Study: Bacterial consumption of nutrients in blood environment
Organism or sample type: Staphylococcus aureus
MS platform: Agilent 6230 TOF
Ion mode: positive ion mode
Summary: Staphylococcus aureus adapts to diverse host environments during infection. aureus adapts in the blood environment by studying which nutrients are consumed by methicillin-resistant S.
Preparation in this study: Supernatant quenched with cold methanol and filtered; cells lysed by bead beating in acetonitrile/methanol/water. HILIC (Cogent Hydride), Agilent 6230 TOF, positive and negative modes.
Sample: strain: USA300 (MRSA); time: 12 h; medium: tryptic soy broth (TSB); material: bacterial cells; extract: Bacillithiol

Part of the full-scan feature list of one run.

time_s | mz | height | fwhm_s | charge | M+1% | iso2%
509 | 553.377 | 1.8e4 | 24 | 1 | 42 | -
509 | 241.121 | 1.4e4 | 18 | - | - | -
510 | 701.413 | 1.6e4 | 28 | 1 | 44 | 21
510 | 171.190 | 1.5e4 | 57 | - | - | -
510 | 312.238 | 1.5e4 | 46 | - | - | -
510 | 367.042 | 8.3e3 | 23 | - | - | -
510 | 99.092 | 7.2e3 | 55 | - | - | -
510 | 258.046 | 6.1e3 | 16 | - | - | -
512 | 299.054 | 4.0e4 | 23 | - | - | -
512 | 388.106 | 8.3e3 | 21 | - | - | -
512 | 391.092 | 8.1e3 | 22 | - | - | -
512 | 258.910 | 7.1e3 | 18 | - | - | -
512 | 135.124 | 6.7e3 | 18 | - | - | -
512 | 559.133 | 6.5e3 | 22 | - | - | -
513 | 147.983 | 4.6e4 | 21 | - | - | -
513 | 132.141 | 4.3e4 | 39 | - | - | -
513 | 422.312 | 1.4e4 | 24 | - | - | -
513 | 96.925 | 1.4e4 | 22 | - | - | -
513 | 174.945 | 1.3e4 | 22 | - | - | -
513 | 165.111 | 9.4e3 | 15 | - | - | -
513 | 256.059 | 9.0e3 | 13 | - | - | -
513 | 137.953 | 9.0e3 | 21 | - | - | -
513 | 69.045 | 8.8e3 | 45 | - | - | -
513 | 523.197 | 7.4e3 | 31 | - | - | -
513 | 154.970 | 7.2e3 | 20 | - | - | -
513 | 503.344 | 6.9e3 | 21 | - | - | -
513 | 98.922 | 6.6e3 | 19 | - | - | -
514 | 164.988 | 3.6e4 | 29 | - | - | -
514 | 131.155 | 3.5e4 | 28 | - | - | -
514 | 387.092 | 3.2e4 | 22 | - | - | -
514 | 405.107 | 3.1e4 | 21 | 1 | 23 | -
514 | 90.085 | 2.9e4 | 26 | - | - | -
514 | 70.059 | 2.6e4 | 21 | - | - | -
514 | 141.086 | 1.8e4 | 12 | - | - | -
514 | 169.082 | 1.6e4 | 26 | - | - | -
514 | 96.915 | 1.6e4 | 29 | - | - | -
514 | 182.109 | 1.6e4 | 18 | - | - | -
514 | 171.181 | 1.3e4 | 29 | - | - | -
514 | 497.252 | 1.1e4 | 24 | 1 | 42 | -
514 | 80.941 | 1.1e4 | 21 | - | - | -
514 | 188.197 | 8.4e3 | 28 | - | - | -
514 | 367.031 | 7.7e3 | 29 | - | - | -
514 | 114.085 | 7.4e3 | 28 | - | - | -
514 | 312.112 | 6.7e3 | 20 | - | - | -
514 | 603.525 | 6.5e3 | 27 | - | - | -
514 | 487.359 | 6.4e3 | 9 | - | - | -
514 | 130.090 | 5.9e3 | 9 | - | - | -
514 | 282.278 | 5.7e3 | 9 | - | - | -
515 | 179.100 | 4.2e4 | 15 | - | - | -
515 | 164.999 | 3.4e4 | 21 | - | - | -
515 | 497.261 | 1.2e4 | 18 | 1 | 43 | -
515 | 371.267 | 1.1e4 | 21 | - | - | -
515 | 278.222 | 1.1e4 | 15 | - | - | -
516 | 312.230 | 1.3e4 | 28 | - | - | -
516 | 585.269 | 1.2e4 | 29 | - | - | -
516 | 507.210 | 7.9e3 | 12 | - | - | -
516 | 92.064 | 6.5e3 | 29 | - | - | -
516 | 469.187 | 6.3e3 | 28 | - | - | -
516 | 258.034 | 5.7e3 | 23 | - | - | -
517 | 132.131 | 4.4e4 | 28 | - | - | -
517 | 505.184 | 3.6e4 | 22 | - | - | -
517 | 575.491 | 2.3e4 | 20 | 1 | 39 | 16
517 | 246.204 | 1.2e4 | 24 | - | - | -
517 | 577.206 | 9.5e3 | 22 | - | - | -
517 | 429.313 | 9.3e3 | 24 | - | - | -
517 | 388.095 | 8.7e3 | 21 | - | - | -
517 | 391.080 | 7.8e3 | 21 | - | - | -
517 | 73.065 | 6.7e3 | 29 | - | - | -
517 | 196.093 | 6.7e3 | 15 | - | - | -
517 | 86.089 | 5.7e3 | 25 | - | - | -
517 | 87.049 | 5.7e3 | 23 | - | - | -
518 | 140.036 | 3.8e4 | 20 | - | - | -
518 | 505.193 | 3.4e4 | 23 | - | - | -
518 | 240.117 | 1.9e4 | 41 | - | - | -
518 | 459.321 | 9.2e3 | 18 | - | - | -
518 | 680.481 | 6.9e3 | 118 | - | - | -
518 | 406.123 | 6.7e3 | 23 | - | - | -
518 | 394.255 | 6.1e3 | 24 | - | - | -
519 | 175.116 | 1.8e4 | 11 | - | - | -
519 | 451.188 | 1.5e4 | 20 | - | - | -
519 | 401.133 | 1.2e4 | 21 | - | - | -
519 | 509.329 | 1.1e4 | 9 | 2 | 49 | -
519 | 112.899 | 1.1e4 | 17 | - | - | -
519 | 283.125 | 9.6e3 | 9 | - | - | -
519 | 89.065 | 8.8e3 | 18 | - | - | -
519 | 321.145 | 8.6e3 | 24 | - | - | -
519 | 213.074 | 7.9e3 | 11 | - | - | -
519 | 124.020 | 7.6e3 | 20 | - | - | -
519 | 127.020 | 7.2e3 | 22 | - | - | -
519 | 324.108 | 7.0e3 | 6 | - | - | -
519 | 409.194 | 6.4e3 | 29 | - | - | -
519 | 301.056 | 6.4e3 | 21 | - | - | -
519 | 1105.395 | 5.9e3 | 39 | - | - | -
520 | 242.052 | 2.6e4 | 16 | - | - | -
520 | 175.103 | 1.9e4 | 12 | - | - | -
520 | 166.084 | 1.7e4 | 22 | - | - | -
520 | 464.335 | 1.6e4 | 14 | - | - | -
520 | 517.300 | 1.5e4 | 6 | - | - | -
520 | 492.302 | 1.4e4 | 15 | - | - | -
520 | 217.103 | 1.3e4 | 24 | - | - | -
520 | 509.318 | 1.1e4 | 18 | 2 | 52 | -
520 | 283.113 | 9.2e3 | 11 | - | - | -
520 | 213.061 | 8.6e3 | 12 | - | - | -
520 | 472.322 | 8.3e3 | 12 | 2 | 60 | -
520 | 143.112 | 8.0e3 | 29 | - | - | -
520 | 517.809 | 7.5e3 | 15 | - | - | -
520 | 473.334 | 7.0e3 | 29 | - | - | -
521 | 491.310 | 4.3e4 | 11 | 2 | 52 | -
521 | 183.087 | 3.2e4 | 32 | - | - | -
521 | 400.135 | 2.4e4 | 20 | - | - | -
521 | 242.064 | 2.4e4 | 18 | - | - | -
521 | 123.018 | 2.3e4 | 19 | - | - | -
521 | 575.499 | 2.2e4 | 21 | 1 | 40 | -
521 | 185.104 | 1.7e4 | 9 | - | - | -
521 | 141.098 | 1.7e4 | 9 | - | - | -
521 | 464.345 | 1.7e4 | 11 | 2 | 51 | -
521 | 315.029 | 1.7e4 | 17 | - | - | -
521 | 128.109 | 1.3e4 | 38 | - | - | -
521 | 477.215 | 1.0e4 | 32 | - | - | -
521 | 178.130 | 1.0e4 | 36 | - | - | -
521 | 525.297 | 9.9e3 | 6 | - | - | -
521 | 190.920 | 9.6e3 | 18 | - | - | -
521 | 517.818 | 8.6e3 | 12 | - | - | -
521 | 269.109 | 8.4e3 | 157 | - | - | -
521 | 437.223 | 8.2e3 | 16 | - | - | -
521 | 547.369 | 6.4e3 | 17 | - | - | -
521 | 1017.345 | 6.2e3 | 39 | - | - | -
522 | 80.996 | 3.4e4 | 20 | - | - | -
522 | 246.217 | 1.1e4 | 15 | - | - | -
522 | 897.347 | 1.0e4 | 40 | - | - | -
522 | 839.297 | 9.7e3 | 27 | - | - | -
522 | 278.077 | 8.5e3 | 19 | - | - | -
522 | 248.180 | 7.9e3 | 15 | - | - | -
522 | 282.286 | 6.8e3 | 114 | - | - | -
522 | 537.158 | 6.2e3 | 20 | - | - | -
522 | 401.281 | 6.1e3 | 19 | - | - | -
522 | 603.530 | 5.9e3 | 6 | - | - | -
522 | 61.033 | 5.8e3 | 8 | - | - | -
523 | 491.301 | 4.5e4 | 15 | 2 | 53 | -
523 | 475.828 | 4.0e4 | 16 | 2 | 34 | -
523 | 484.310 | 3.0e4 | 15 | 2 | 32 | -
523 | 185.090 | 1.9e4 | 18 | - | - | -
523 | 225.119 | 1.7e4 | 19 | - | - | -
523 | 242.136 | 1.6e4 | 19 | - | - | -
523 | 525.289 | 8.9e3 | 14 | - | - | -
523 | 144.976 | 8.7e3 | 29 | - | - | -
523 | 437.212 | 8.4e3 | 20 | - | - | -
523 | 144.098 | 7.9e3 | 15 | - | - | -
523 | 464.837 | 7.8e3 | 14 | - | - | -
523 | 226.079 | 7.1e3 | 9 | - | - | -
523 | 409.184 | 6.6e3 | 34 | - | - | -
523 | 170.149 | 5.8e3 | 24 | - | - | -
523 | 492.802 | 5.6e3 | 9 | - | - | -
524 | 397.211 | 6.1e3 | 19 | - | - | -
524 | 520.344 | 5.8e3 | 37 | - | - | -
525 | 88.069 | 2.4e4 | 29 | - | - | -
525 | 236.039 | 1.7e4 | 15 | - | - | -
525 | 220.065 | 1.1e4 | 13 | - | - | -
525 | 447.145 | 9.3e3 | 22 | - | - | -
525 | 133.125 | 8.6e3 | 29 | - | - | -
525 | 252.013 | 6.8e3 | 12 | - | - | -
525 | 458.177 | 6.2e3 | 9 | - | - | -
526 | 159.071 | 1.6e4 | 13 | - | - | -
526 | 414.206 | 1.6e4 | 13 | - | - | -
526 | 270.088 | 8.6e3 | 18 | - | - | -
526 | 238.116 | 8.3e3 | 17 | - | - | -
526 | 474.145 | 6.7e3 | 10 | - | - | -
526 | 370.220 | 6.5e3 | 28 | - | - | -
526 | 108.071 | 6.4e3 | 24 | - | - | -
526 | 113.100 | 6.3e3 | 25 | - | - | -
527 | 179.088 | 3.6e4 | 29 | - | - | -
527 | 484.255 | 3.0e4 | 26 | - | - | -
527 | 186.218 | 2.8e4 | 29 | - | - | -
527 | 394.353 | 1.4e4 | 29 | - | - | -
527 | 89.054 | 1.0e4 | 29 | - | - | -
527 | 448.254 | 1.0e4 | 29 | - | - | -
527 | 350.326 | 9.7e3 | 29 | - | - | -
527 | 561.232 | 8.9e3 | 26 | - | - | -
527 | 269.101 | 8.4e3 | 29 | - | - | -
527 | 490.217 | 6.9e3 | 29 | - | - | -
527 | 458.380 | 6.3e3 | 29 | - | - | -
527 | 680.474 | 6.2e3 | 29 | - | - | -
527 | 441.214 | 5.7e3 | 24 | - | - | -
528 | 247.165 | 5.1e4 | 29 | - | - | -
528 | 183.076 | 3.4e4 | 28 | - | - | -
528 | 254.090 | 3.0e4 | 8 | 1 | 17 | -
528 | 516.243 | 2.7e4 | 28 | - | - | -
528 | 328.284 | 2.4e4 | 29 | 1 | 21 | -
528 | 161.131 | 2.2e4 | 26 | - | - | -
528 | 506.189 | 9.7e3 | 23 | - | - | -
528 | 115.079 | 6.8e3 | 28 | - | - | -
528 | 349.177 | 5.8e3 | 13 | - | - | -
528 | 810.300 | 5.6e3 | 35 | - | - | -
529 | 221.032 | 1.9e4 | 29 | - | - | -
529 | 78.085 | 1.5e4 | 29 | - | - | -
529 | 853.320 | 1.3e4 | 40 | 1 | 51 | -
529 | 267.088 | 8.9e3 | 11 | - | - | -
529 | 499.190 | 8.1e3 | 20 | - | - | -
529 | 537.146 | 7.1e3 | 29 | - | - | -
529 | 559.125 | 6.2e3 | 26 | - | - | -
529 | 282.277 | 6.2e3 | 15 | - | - | -
529 | 301.043 | 6.0e3 | 29 | - | - | -
529 | 898.350 | 5.7e3 | 40 | - | - | -
530 | 415.282 | 1.5e4 | 29 | 1 | 38 | -
530 | 354.226 | 1.5e4 | 28 | - | - | -
530 | 338.341 | 1.3e4 | 29 | 1 | 26 | -
530 | 233.074 | 1.2e4 | 26 | - | - | -
530 | 168.096 | 1.1e4 | 26 | - | - | -
530 | 365.162 | 1.0e4 | 29 | - | - | -
530 | 176.008 | 9.6e3 | 12 | - | - | -
530 | 124.009 | 8.6e3 | 29 | - | - | -
530 | 166.123 | 6.5e3 | 14 | - | - | -
530 | 135.112 | 5.8e3 | 20 | - | - | -
531 | 131.111 | 4.5e4 | 28 | - | - | -
531 | 229.131 | 2.2e4 | 8 | - | - | -
531 | 75.039 | 1.4e4 | 29 | - | - | -
531 | 128.101 | 1.3e4 | 29 | - | - | -
531 | 57.014 | 1.2e4 | 29 | - | - | -
531 | 133.081 | 1.2e4 | 29 | - | - | -
531 | 281.080 | 1.1e4 | 10 | - | - | -
531 | 165.104 | 1.1e4 | 19 | - | - | -
531 | 809.295 | 1.1e4 | 38 | - | - | -
531 | 321.132 | 1.1e4 | 29 | - | - | -
531 | 265.177 | 7.5e3 | 26 | - | - | -
531 | 401.267 | 6.5e3 | 24 | - | - | -
531 | 148.119 | 5.9e3 | 22 | - | - | -
531 | 154.959 | 5.8e3 | 29 | - | - | -
532 | 262.179 | 1.6e4 | 29 | - | - | -
532 | 477.206 | 1.4e4 | 29 | 1 | 30 | -
532 | 440.213 | 1.0e4 | 29 | - | - | -
532 | 301.173 | 8.6e3 | 8 | - | - | -
532 | 515.163 | 8.4e3 | 26 | - | - | -
532 | 195.113 | 7.5e3 | 19 | - | - | -
532 | 310.201 | 6.8e3 | 29 | - | - | -
533 | 147.972 | 5.1e4 | 29 | - | - | -
533 | 104.100 | 2.2e4 | 29 | - | - | -
533 | 147.107 | 2.2e4 | 14 | - | - | -
533 | 430.244 | 8.7e3 | 29 | - | - | -
533 | 485.260 | 8.2e3 | 17 | - | - | -
533 | 127.009 | 8.0e3 | 29 | - | - | -
533 | 228.134 | 7.6e3 | 12 | - | - | -
533 | 317.152 | 6.1e3 | 8 | - | - | -
533 | 72.075 | 6.0e3 | 29 | - | - | -
534 | 315.017 | 2.6e4 | 29 | - | - | -
534 | 279.192 | 1.9e4 | 7 | - | - | -
534 | 87.085 | 1.2e4 | 29 | - | - | -
534 | 141.025 | 1.0e4 | 29 | - | - | -
534 | 1061.370 | 6.8e3 | 39 | 1 | 68 | -
534 | 575.101 | 5.7e3 | 30 | - | - | -
535 | 278.210 | 1.3e4 | 29 | - | - | -
535 | 114.886 | 8.9e3 | 29 | - | - | -
535 | 503.336 | 8.3e3 | 29 | - | - | -
535 | 383.005 | 7.9e3 | 14 | - | - | -
535 | 941.373 | 7.9e3 | 42 | 1 | 60 | -
535 | 601.243 | 7.5e3 | 27 | - | - | -
535 | 689.297 | 7.4e3 | 38 | - | - | -
535 | 765.272 | 7.4e3 | 36 | 1 | 61 | -
535 | 547.362 | 6.4e3 | 26 | - | - | -
535 | 197.066 | 5.8e3 | 8 | - | - | -
535 | 372.977 | 5.8e3 | 26 | - | - | -
536 | 190.908 | 1.8e4 | 29 | - | - | -
536 | 517.246 | 1.3e4 | 15 | - | - | -
536 | 378.171 | 1.3e4 | 6 | - | - | -
536 | 622.265 | 1.2e4 | 10 | 1 | 34 | -
536 | 459.310 | 1.1e4 | 33 | - | - | -
536 | 438.379 | 7.8e3 | 29 | - | - | -
536 | 258.898 | 7.4e3 | 29 | - | - | -
537 | 371.243 | 3.8e4 | 8 | 1 | 26 | -
537 | 394.142 | 3.5e4 | 8 | 1 | 20 | 17
537 | 112.888 | 1.8e4 | 29 | - | - | -
537 | 264.193 | 1.6e4 | 8 | - | - | -
537 | 112.045 | 1.6e4 | 11 | - | - | -
537 | 432.097 | 1.3e4 | 7 | - | - | -
537 | 124.916 | 1.1e4 | 12 | - | - | -
537 | 645.272 | 8.4e3 | 41 | 1 | 39 | -
537 | 206.883 | 6.8e3 | 9 | - | - | -
539 | 294.208 | 3.9e4 | 15 | - | - | -
539 | 277.211 | 3.2e4 | 6 | - | - | -
539 | 533.204 | 1.5e4 | 5 | - | - | -
539 | 207.167 | 7.4e3 | 7 | - | - | -
539 | 274.872 | 6.8e3 | 8 | - | - | -
540 | 488.327 | 1.5e4 | 11 | 1 | 45 | -
542 | 357.091 | 3.0e4 | 8 | 1 | 15 | 20
542 | 533.210 | 1.5e4 | 11 | 1 | 25 | -
542 | 308.000 | 1.2e4 | 8 | - | - | -
542 | 292.026 | 1.1e4 | 9 | - | - | -
542 | 425.078 | 8.6e3 | 9 | - | - | -
542 | 229.982 | 7.5e3 | 5 | - | - | -
542 | 365.256 | 5.8e3 | 6 | - | - | -
543 | 474.169 | 3.7e4 | 9 | 1 | 20 | 17
543 | 526.182 | 1.6e4 | 10 | 1 | 25 | -
543 | 416.131 | 1.5e4 | 10 | 1 | 21 | -
543 | 409.105 | 1.4e4 | 10 | - | - | -
543 | 214.007 | 1.3e4 | 9 | - | - | -
543 | 666.259 | 7.3e3 | 9 | - | - | -
543 | 347.062 | 7.0e3 | 10 | - | - | -
544 | 542.156 | 8.5e3 | 9 | - | - | -
545 | 650.285 | 1.6e4 | 12 | 1 | 30 | -
545 | 591.246 | 1.5e4 | 7 | 1 | 30 | -
545 | 331.087 | 1.4e4 | 9 | - | - | -
545 | 659.235 | 6.8e3 | 8 | - | - | -
545 | 464.141 | 6.2e3 | 8 | - | - | -
546 | 448.167 | 1.7e4 | 17 | 1 | 18 | 43
546 | 643.259 | 1.5e4 | 9 | 1 | 31 | -
546 | 767.362 | 1.0e4 | 16 | 1 | 34 | 22
546 | 708.320 | 6.0e3 | 7 | - | - | -
547 | 692.349 | 3.2e4 | 11 | 1 | 36 | 16
547 | 565.245 | 1.3e4 | 16 | 1 | 26 | 43
547 | 628.298 | 1.1e4 | 21 | - | - | -
547 | 760.336 | 1.0e4 | 10 | - | - | -
548 | 809.423 | 1.1e4 | 9 | 1 | 42 | -
548 | 745.365 | 8.4e3 | 18 | 1 | 33 | -
549 | 624.360 | 2.6e4 | 9 | 1 | 31 | 14
549 | 741.440 | 1.0e4 | 8 | 1 | 37 | -
549 | 682.321 | 9.6e3 | 14 | 1 | 41 | 51
549 | 357.197 | 7.3e3 | 23 | - | - | -
549 | 884.439 | 6.8e3 | 13 | 1 | 54 | -
550 | 858.516 | 7.8e3 | 8 | 1 | 45 | -
551 | 608.389 | 3.0e4 | 9 | 1 | 33 | -
551 | 842.543 | 2.4e4 | 8 | 1 | 43 | 12
551 | 959.620 | 1.9e4 | 6 | 1 | 47 | 13
551 | 729.406 | 8.2e3 | 12 | 1 | 42 | -
551 | 590.350 | 8.1e3 | 11 | - | - | -
551 | 900.498 | 6.5e3 | 10 | 1 | 57 | -
551 | 703.486 | 6.4e3 | 8 | 1 | 43 | -
551 | 985.538 | 5.7e3 | 9 | - | - | -
552 | 793.452 | 2.4e4 | 11 | 1 | 36 | 12
552 | 910.529 | 1.0e4 | 9 | 1 | 45 | -
553 | 612.330 | 2.1e4 | 16 | 1 | 32 | -
553 | 861.437 | 6.8e3 | 13 | 1 | 67 | -
554 | 356.192 | 4.0e4 | 22 | - | - | -
554 | 868.465 | 1.4e4 | 12 | 1 | 37 | -
555 | 666.347 | 2.1e4 | 13 | 1 | 34 | -
556 | 744.357 | 1.9e4 | 17 | - | - | -
556 | 668.356 | 1.1e4 | 11 | 1 | 42 | -
557 | 627.285 | 2.0e4 | 18 | - | - | -
557 | 751.387 | 1.6e4 | 16 | 1 | 40 | -
557 | 445.369 | 5.7e3 | 20 | - | - | -
558 | 434.192 | 9.6e3 | 15 | - | - | -
558 | 734.335 | 6.5e3 | 16 | 1 | 45 | 36
558 | 617.261 | 6.0e3 | 15 | - | - | -
559 | 549.270 | 2.6e4 | 16 | 1 | 28 | 40
559 | 267.213 | 8.2e3 | 23 | 1 | 31 | -
559 | 166.056 | 6.4e3 | 8 | - | - | -
560 | 177.162 | 4.8e4 | 11 | - | - | -
560 | 315.113 | 2.3e4 | 14 | 1 | 15 | 33
560 | 500.228 | 2.2e4 | 9 | 1 | 31 | -
560 | 510.209 | 2.0e4 | 22 | 1 | 28 | -
560 | 575.192 | 5.9e3 | 8 | - | - | -
561 | 634.312 | 2.5e4 | 16 | 1 | 31 | -
561 | 432.192 | 2.5e4 | 16 | 1 | 22 | -
561 | 295.218 | 1.5e4 | 27 | - | - | -
561 | 276.050 | 1.4e4 | 13 | - | - | -
561 | 393.131 | 1.3e4 | 22 | - | - | -
562 | 488.328 | 2.2e4 | 14 | 1 | 37 | -
562 | 198.031 | 2.1e4 | 12 | - | - | -
562 | 221.192 | 1.0e4 | 12 | - | - | -
562 | 266.021 | 5.8e3 | 11 | - | - | -
563 | 399.128 | 3.0e4 | 25 | - | - | -
563 | 364.253 | 2.7e4 | 17 | - | - | -
563 | 248.243 | 1.0e4 | 17 | - | - | -
563 | 458.114 | 8.3e3 | 12 | - | - | -
564 | 294.217 | 4.9e4 | 26 | - | - | -
564 | 517.242 | 3.4e4 | 27 | 1 | 23 | -
564 | 358.240 | 2.7e4 | 16 | 1 | 27 | -
564 | 275.217 | 7.5e3 | 8 | - | - | -
564 | 334.192 | 6.5e3 | 9 | - | - | -
565 | 458.382 | 7.3e3 | 18 | - | - | -
565 | 238.187 | 5.8e3 | 8 | - | - | -
566 | 248.200 | 1.7e4 | 15 | - | - | -
566 | 290.212 | 1.2e4 | 12 | - | - | -
566 | 261.182 | 1.2e4 | 7 | - | - | -
566 | 147.979 | 9.8e3 | 27 | - | - | -
566 | 334.237 | 9.1e3 | 8 | - | - | -
566 | 365.254 | 7.0e3 | 11 | - | - | -
567 | 380.220 | 7.9e3 | 14 | - | - | -
567 | 472.366 | 7.7e3 | 16 | - | - | -
568 | 155.062 | 4.4e4 | 74 | - | - | -
568 | 516.250 | 2.8e4 | 77 | - | - | -
568 | 229.157 | 1.3e4 | 8 | - | - | -
568 | 106.950 | 1.2e4 | 24 | - | - | -
568 | 164.999 | 9.6e3 | 71 | - | - | -
568 | 303.128 | 6.5e3 | 9 | - | - | -
568 | 457.355 | 6.0e3 | 15 | - | - | -
569 | 176.143 | 3.1e4 | 31 | - | - | -
569 | 299.052 | 1.3e4 | 9 | - | - | -
569 | 345.230 | 1.2e4 | 9 | - | - | -
569 | 299.144 | 1.2e4 | 12 | - | - | -
569 | 290.166 | 6.0e3 | 16 | - | - | -
570 | 265.187 | 6.7e3 | 7 | - | - | -
571 | 328.292 | 2.8e4 | 139 | - | - | -
571 | 173.129 | 7.3e3 | 15 | - | - | -
571 | 549.086 | 6.5e3 | 79 | - | - | -
571 | 104.071 | 6.1e3 | 62 | - | - | -
572 | 178.138 | 3.7e4 | 30 | - | - | -
572 | 606.294 | 2.2e4 | 30 | 1 | 40 | -
572 | 207.117 | 2.0e4 | 15 | - | - | -
572 | 182.061 | 1.7e4 | 11 | - | - | -
572 | 224.130 | 1.3e4 | 14 | - | - | -
572 | 196.100 | 8.9e3 | 16 | - | - | -
